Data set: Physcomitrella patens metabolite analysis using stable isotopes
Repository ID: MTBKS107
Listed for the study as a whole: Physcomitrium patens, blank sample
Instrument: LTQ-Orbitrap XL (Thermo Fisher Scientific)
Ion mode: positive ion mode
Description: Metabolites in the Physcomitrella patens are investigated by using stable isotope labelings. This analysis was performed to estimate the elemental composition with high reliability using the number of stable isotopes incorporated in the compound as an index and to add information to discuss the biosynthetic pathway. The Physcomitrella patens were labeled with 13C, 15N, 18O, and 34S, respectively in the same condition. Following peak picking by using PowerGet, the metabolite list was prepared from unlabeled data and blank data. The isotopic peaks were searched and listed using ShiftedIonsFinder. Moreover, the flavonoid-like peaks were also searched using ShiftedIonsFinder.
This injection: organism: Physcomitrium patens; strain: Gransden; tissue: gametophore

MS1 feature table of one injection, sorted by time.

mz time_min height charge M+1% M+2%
1001.689 56.00 4.9e4 1 72 16
575.503 56.00 4.8e4 1 42 -
1080.798 56.00 4.8e4 1 48 18
755.567 56.04 1.2e5 1 39 11
987.675 56.04 8.4e4 1 49 -
103.850 56.09 1.3e5 - - -
103.961 56.09 6.8e4 - - -
452.395 56.09 2.9e4 1 26 -
948.661 56.26 1.9e5 1 56 18
955.575 56.34 1.1e5 - - -
1036.772 56.34 4.2e4 1 69 18
104.400 56.34 2.6e4 - - -
797.578 56.39 4.4e4 - - -
584.424 56.39 3.2e4 1 41 -
798.582 56.43 4.1e4 1 79 73
852.248 56.47 1.4e5 - - -
610.184 56.47 6.1e4 1 33 22
956.579 56.47 5.9e4 - - -
808.594 56.47 4.5e4 1 42 -
658.525 56.47 3.0e4 1 28 -
672.541 56.47 2.7e4 1 37 -
782.577 56.52 7.0e4 1 46 -
650.593 56.52 4.2e4 - - -
597.263 56.60 1.6e5 1 38 -
799.533 56.60 6.1e4 1 65 -
593.276 56.60 4.2e4 1 35 -
596.266 56.60 3.6e4 - - -
974.677 56.65 7.6e4 1 53 16
933.634 56.65 6.6e4 - - -
642.210 56.65 4.9e4 1 37 -
932.630 56.65 3.9e4 - - -
717.229 56.65 2.6e4 - - -
1087.324 56.69 1.2e5 1 83 59
354.336 56.69 7.1e4 1 26 -
992.745 56.69 5.2e4 1 55 -
788.551 56.69 4.1e4 1 34 -
106.740 56.69 3.9e4 - - -
486.823 56.69 3.8e4 1 21 -
385.379 56.69 3.4e4 - - -
592.551 56.69 3.3e4 - - -
1123.678 56.69 2.7e4 - - -
790.248 56.73 1.9e5 - - -
628.195 56.73 1.5e5 1 38 27
527.849 56.73 1.3e5 1 23 -
1014.302 56.73 1.3e5 1 61 31
940.283 56.73 1.2e5 1 59 -
583.414 56.73 1.1e5 - - -
481.817 56.73 8.2e4 - - -
1161.343 56.73 7.3e4 1 90 -
981.591 56.73 5.8e4 1 58 -
793.507 56.73 4.7e4 1 41 -
504.833 56.73 4.6e4 - - -
386.326 56.73 4.0e4 - - -
1234.361 56.73 3.5e4 1 92 91
249.206 56.73 3.2e4 - - -
854.246 56.73 2.9e4 1 39 -
244.191 56.78 1.9e5 1 15 -
228.196 56.78 8.2e4 - - -
173.132 56.78 4.9e4 - - -
226.180 56.78 4.1e4 - - -
209.154 56.78 2.8e4 - - -
508.828 56.82 1.9e5 - - -
749.473 56.82 1.7e5 1 49 -
619.530 56.82 8.2e4 1 45 -
531.844 56.82 4.5e4 - - -
488.822 56.82 3.8e4 - - -
198.043 56.82 3.4e4 - - -
188.641 56.82 2.6e4 - - -
593.514 56.86 1.1e5 1 37 -
215.980 56.86 4.9e4 - - -
781.583 56.86 4.5e4 - - -
308.858 56.86 3.7e4 - - -
313.274 56.86 2.9e4 - - -
